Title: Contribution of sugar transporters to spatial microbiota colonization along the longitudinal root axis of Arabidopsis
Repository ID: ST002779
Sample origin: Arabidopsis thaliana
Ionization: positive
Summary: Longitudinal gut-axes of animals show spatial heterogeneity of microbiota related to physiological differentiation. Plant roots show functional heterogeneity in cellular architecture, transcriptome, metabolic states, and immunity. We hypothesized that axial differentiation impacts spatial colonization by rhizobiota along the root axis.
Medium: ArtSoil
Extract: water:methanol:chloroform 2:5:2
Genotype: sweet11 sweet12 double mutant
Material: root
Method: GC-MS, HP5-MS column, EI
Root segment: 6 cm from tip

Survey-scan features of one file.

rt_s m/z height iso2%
308 163.0 4.2e4 13
308 176.1 2.9e4 -
308 146.1 2.2e4 -
309 171.1 6.4e5 8
309 64.0 2.0e4 -
309 186.1 4.2e4 9
310 151.0 2.0e5 8
310 131.0 4.2e4 -
310 66.0 2.6e4 -
310 258.0 4.4e4 9
310 204.1 3.9e4 9
317 117.0 2.4e4 -
317 133.0 1.9e4 -
321 184.0 2.8e5 4
321 214.0 1.3e5 -
321 229.1 5.0e4 -
321 103.0 4.6e4 -
321 143.0 3.5e4 5
321 140.0 2.3e4 -
323 73.1 4.2e5 19
323 200.0 3.7e5 5
323 108.0 4.7e4 -
323 89.0 4.6e4 -
323 199.0 3.5e4 -
323 88.0 3.2e4 -
323 80.0 2.8e4 -
324 147.1 3.7e5 8
324 191.1 5.2e4 13
324 103.0 3.7e4 -
324 66.0 2.1e4 -
324 281.0 8.6e4 19
325 221.1 9.5e4 14
325 263.1 2.5e4 -
331 71.1 3.7e4 -
331 85.1 2.8e4 -
333 117.1 2.4e4 -
336 113.0 3.6e4 -
338 281.0 2.2e4 19
345 71.1 4.2e4 -
352 102.0 2.3e4 -
